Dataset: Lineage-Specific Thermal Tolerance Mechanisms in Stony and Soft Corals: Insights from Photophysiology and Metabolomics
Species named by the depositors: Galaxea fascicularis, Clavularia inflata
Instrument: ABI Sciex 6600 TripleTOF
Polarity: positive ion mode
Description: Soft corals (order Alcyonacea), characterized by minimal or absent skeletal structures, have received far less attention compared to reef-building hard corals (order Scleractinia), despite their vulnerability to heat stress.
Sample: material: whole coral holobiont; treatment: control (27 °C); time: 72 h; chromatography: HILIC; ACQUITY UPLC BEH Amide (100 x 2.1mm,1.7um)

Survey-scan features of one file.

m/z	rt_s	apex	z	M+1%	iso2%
489.208	36	8.1e7	-	-	-
410.347	36	7.3e7	-	-	-
393.321	36	5.2e7	-	-	-
562.201	36	4.9e7	1	29	-
647.256	36	4.9e7	-	-	-
150.019	36	4.4e7	-	-	-
240.087	36	4.3e7	-	-	-
682.293	36	3.1e7	-	-	-
415.303	36	2.9e7	-	-	-
578.174	36	2.3e7	-	-	-
143.082	36	2.0e7	-	-	-
499.192	36	1.7e7	-	-	-
450.187	36	1.6e7	-	-	-
522.208	37	6.2e8	1	26	-
272.113	37	4.0e8	1	13	-
557.245	37	1.9e8	1	26	-
475.192	37	9.7e7	-	-	-
633.240	37	8.4e7	1	31	-
337.248	37	6.8e7	1	21	-
668.277	37	4.1e7	-	-	-
494.213	37	3.8e7	-	-	-
476.166	37	3.7e7	1	21	-
415.208	37	3.1e7	-	-	-
425.341	37	3.0e7	-	-	-
571.261	37	2.2e7	-	-	-
492.198	37	1.9e7	-	-	-
228.087	37	1.8e7	-	-	-
397.160	37	2.0e9	-	-	-
508.192	37	7.5e8	1	26	5
351.119	37	3.4e8	1	18	-
427.171	37	3.4e8	-	-	-
240.180	37	3.1e8	-	-	-
432.198	37	2.2e8	1	20	4
543.230	37	2.2e8	1	26	-
365.134	37	1.7e8	1	20	-
454.374	37	1.4e8	1	26	-
437.153	37	1.4e8	1	19	-
279.097	37	9.9e7	1	12	-
223.154	37	9.2e7	-	-	-
395.145	37	7.5e7	-	-	-
325.139	37	7.0e7	1	16	-
446.213	37	6.4e7	1	23	-
369.165	37	6.1e7	-	-	-
319.092	37	6.0e7	1	18	-
453.127	37	5.2e7	1	21	-
548.185	37	5.1e7	-	-	-
103.075	37	4.5e7	-	-	-
307.129	37	4.5e7	-	-	-
336.119	37	4.1e7	-	-	-
480.198	37	3.9e7	1	23	-
462.150	37	3.8e7	-	-	-
353.171	37	3.6e7	-	-	-
459.329	37	3.6e7	-	-	-
291.098	37	3.6e7	-	-	-
367.150	37	3.5e7	-	-	-
409.160	37	3.0e7	-	-	-
392.144	37	2.7e7	-	-	-
322.103	37	2.6e7	-	-	-
423.310	37	2.5e7	-	-	-
347.124	37	1.8e7	-	-	-
307.092	37	1.7e7	-	-	-
478.182	37	1.6e7	-	-	-
423.137	38	1.5e8	1	17	-
323.124	38	8.9e7	1	17	-
439.111	38	4.9e7	1	18	-
494.177	38	2.9e7	-	-	-
459.209	38	2.5e7	-	-	-
247.071	38	2.4e7	-	-	-
312.105	38	1.9e7	-	-	-
344.134	38	1.8e7	-	-	-
383.145	39	2.3e9	1	18	3
337.103	39	3.8e8	1	16	-
418.182	39	2.7e8	1	21	-
441.336	39	2.0e8	1	33	-
401.155	39	1.8e8	1	18	-
165.091	39	1.8e8	1	11	-
498.400	39	1.5e8	1	27	-
542.427	39	1.5e8	1	30	-
265.082	39	1.4e8	1	14	-
442.182	39	1.2e8	1	23	-
309.108	39	1.2e8	1	12	-
311.124	39	1.0e8	-	-	-
355.150	39	9.8e7	1	13	-
277.082	39	7.7e7	1	19	-
400.171	39	7.2e7	1	18	-
293.113	39	6.7e7	1	14	-
503.187	39	6.4e7	-	-	-
414.187	39	6.2e7	-	-	-
459.347	39	5.6e7	1	33	-
339.155	39	5.4e7	1	16	-
428.166	39	4.5e7	-	-	-
444.198	39	4.3e7	-	-	-
353.135	39	4.1e7	1	17	-
305.077	39	4.1e7	1	15	-
233.056	39	3.8e7	-	-	-
458.213	39	3.4e7	-	-	-
517.203	39	3.3e7	-	-	-
180.029	39	3.1e7	-	-	-
346.274	39	3.1e7	-	-	-
382.161	39	2.4e7	-	-	-
140.034	39	2.4e7	-	-	-
328.150	39	2.1e7	-	-	-
485.177	39	2.0e7	-	-	-
396.176	39	1.9e7	-	-	-
481.374	39	1.9e7	-	-	-
414.151	39	1.8e7	-	-	-
484.384	39	1.7e7	-	-	-
295.092	39	1.7e7	-	-	-
378.129	39	1.6e7	-	-	-
377.305	39	3.2e8	-	-	-
349.274	39	2.6e8	1	24	-
407.292	39	9.1e7	1	23	-
369.129	39	6.8e7	1	15	-
333.242	39	6.0e7	1	23	-
289.139	39	5.1e7	-	-	-
457.331	39	4.4e7	1	36	-
267.098	39	4.2e7	1	16	-
168.066	39	3.9e7	-	-	-
411.311	39	3.7e7	1	27	-
246.097	39	3.5e7	-	-	-
367.284	39	3.1e7	-	-	-
271.129	39	3.1e7	-	-	-
331.227	39	3.0e7	1	23	-
439.321	39	2.8e7	1	27	-
98.984	39	2.5e7	-	-	-
395.316	39	2.4e7	-	-	-
381.300	39	2.4e7	-	-	-
358.161	39	2.0e7	-	-	-
359.258	39	2.0e7	-	-	-
335.258	39	1.9e7	-	-	-
155.010	39	1.7e7	-	-	-
393.276	39	1.7e7	-	-	-
302.135	39	1.7e7	-	-	-
347.258	39	1.6e7	-	-	-
298.090	40	2.6e7	-	-	-
609.451	40	1.6e7	1	40	-
275.124	41	9.1e7	1	14	-
257.113	41	3.1e7	1	15	-
665.267	41	1.4e8	1	34	-
679.282	41	1.2e8	1	34	8
549.219	41	3.1e7	1	24	-
384.176	41	2.1e7	1	15	-
790.314	42	2.3e7	-	-	-
804.330	42	1.9e7	1	50	-
271.092	43	3.2e7	-	-	-
687.248	43	2.0e7	-	-	-
330.337	44	3.6e7	1	20	-
419.166	45	3.5e7	-	-	-
302.305	47	2.5e7	1	17	-
701.264	47	1.8e7	1	40	-
372.384	47	1.5e8	1	27	3
394.161	47	1.6e7	1	17	-
358.368	48	8.6e7	1	25	4
630.479	48	3.7e7	1	30	7
483.209	48	2.7e7	1	23	-
381.300	48	2.2e7	-	-	-
344.352	49	8.2e7	1	23	3
633.452	49	3.1e7	1	44	-
812.530	49	3.0e7	1	56	-
635.467	49	3.0e7	1	39	-
814.545	49	2.6e7	1	46	18
359.258	49	1.9e7	1	25	-
378.191	50	2.0e8	1	21	-
333.242	50	7.4e7	1	21	-
607.436	50	7.4e7	1	39	-
674.505	50	6.6e7	1	36	-
786.515	50	5.7e7	1	50	-
609.451	50	4.6e7	1	39	-
788.529	50	3.5e7	1	45	-
331.227	50	3.3e7	1	22	-
335.258	50	2.2e7	1	23	-
718.531	51	6.8e7	1	40	10
318.300	51	2.4e7	1	19	-
377.305	52	1.5e8	1	27	4
411.311	52	1.3e8	1	26	-
289.139	52	6.3e7	1	13	-
271.129	52	3.1e7	-	-	-
395.316	53	6.0e7	1	26	5
762.557	53	4.8e7	1	39	10
358.161	53	3.6e7	1	18	-
383.279	54	1.9e8	1	25	3
277.180	54	1.7e7	1	19	-
275.124	55	1.2e8	1	12	-
381.300	55	3.8e7	1	27	7
257.113	55	3.7e7	1	11	-
349.274	55	1.3e8	1	24	3
806.583	55	2.6e7	1	45	13
319.150	55	2.2e7	1	15	-
367.284	56	8.7e7	1	25	4
395.145	57	2.2e7	1	16	-
365.269	57	1.6e7	1	23	-
129.066	58	4.2e7	1	6	-
165.091	58	3.1e7	1	9	-
282.120	58	2.7e7	1	10	-
157.061	58	2.4e7	1	7	-
203.103	59	1.5e8	1	10	1
246.097	59	5.5e7	1	11	-
411.311	60	4.9e7	1	27	5
766.619	62	1.6e7	1	53	15
351.253	65	2.4e7	-	-	-
